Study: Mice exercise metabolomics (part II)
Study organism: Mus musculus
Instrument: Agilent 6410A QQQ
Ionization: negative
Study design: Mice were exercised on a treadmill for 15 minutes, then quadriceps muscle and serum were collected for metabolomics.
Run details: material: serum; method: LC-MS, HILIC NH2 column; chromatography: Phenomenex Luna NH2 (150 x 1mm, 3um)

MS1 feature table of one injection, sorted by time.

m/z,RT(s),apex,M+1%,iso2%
288.910,605,1.3e3,-,-
316.068,606,8.8e2,-,-
277.053,606,7.1e2,-,-
209.069,610,1.1e3,-,-
255.826,610,9.0e2,-,-
388.135,611,8.3e2,-,-
194.057,611,7.6e2,-,-
316.065,613,1.2e3,-,-
235.182,613,7.9e2,-,-
276.051,614,1.3e3,-,-
288.068,614,1.1e3,-,-
225.080,614,7.7e2,-,-
161.844,615,1.2e3,-,-
233.000,615,1.1e3,-,-
262.064,616,9.0e2,-,-
487.296,616,8.4e2,-,-
174.060,617,8.8e2,-,-
341.035,617,8.5e2,-,-
174.957,617,8.5e2,-,-
304.064,617,7.6e2,-,-
129.056,617,7.5e2,-,-
276.053,618,1.4e3,-,-
331.107,618,9.9e2,-,-
330.083,619,1.2e3,-,-
288.912,620,1.2e3,-,-
173.961,620,8.9e2,-,-
271.161,620,7.7e2,-,-
487.288,621,8.5e2,-,-
347.096,622,1.1e3,-,-
211.064,622,9.8e2,-,-
195.035,623,8.4e2,-,-
250.041,624,1.3e3,-,-
209.936,624,1.2e3,-,-
329.095,624,1.0e3,-,-
199.173,624,8.3e2,-,-
130.994,625,1.4e3,-,-
180.995,625,1.0e3,-,-
330.977,625,8.7e2,-,-
261.135,625,7.8e2,-,-
233.002,626,1.2e3,-,-
250.044,626,8.0e2,-,-
288.071,628,1.0e3,-,-
152.940,629,1.4e3,-,-
271.088,629,1.2e3,-,-
227.201,629,1.0e3,-,-
263.056,630,1.6e3,-,-
261.129,631,8.9e2,-,-
489.278,631,7.6e2,-,-
327.020,632,1.1e3,-,-
347.092,632,8.5e2,-,-
227.203,633,1.3e3,-,-
136.894,633,1.1e3,-,-
276.051,633,1.0e3,-,-
331.106,633,9.6e2,-,-
180.994,634,1.2e3,-,-
415.185,634,8.1e2,-,-
134.866,634,7.3e2,-,-
250.983,635,1.3e3,-,-
233.925,635,9.2e2,-,-
389.123,635,8.2e2,-,-
194.910,636,8.8e2,-,-
268.801,636,8.4e2,-,-
195.032,637,1.1e3,-,-
256.236,639,1.4e3,-,-
230.984,639,1.1e3,-,-
265.031,639,7.3e2,-,-
288.909,641,1.2e3,-,-
316.063,641,1.2e3,-,-
161.842,641,1.1e3,-,-
233.922,642,8.2e2,-,-
219.844,642,7.5e2,-,-
331.104,643,9.9e2,-,-
232.999,644,1.1e3,-,-
288.068,644,1.1e3,-,-
211.066,644,8.1e2,-,-
98.953,644,7.6e2,-,-
503.269,645,8.1e2,-,-
389.127,645,7.3e2,-,-
152.885,646,1.4e3,-,-
174.956,646,7.4e2,-,-
250.041,647,1.1e3,-,-
487.289,648,1.3e3,-,-
326.028,648,8.8e2,-,-
388.134,648,7.2e2,-,-
250.982,649,1.3e3,-,-
255.823,649,1.3e3,-,-
221.842,649,7.7e2,-,-
177.041,651,8.2e2,-,-
277.053,651,7.1e2,-,-
276.055,652,1.0e3,-,-
208.073,653,1.4e3,-,-
152.940,655,1.6e3,-,-
261.128,655,7.9e2,-,-
171.139,657,1.7e3,-,-
173.959,657,9.0e2,-,-
94.927,658,1.4e3,-,-
327.018,658,1.4e3,-,-
195.036,658,1.0e3,-,-
126.906,659,1.2e3,-,-
268.801,659,7.6e2,-,-
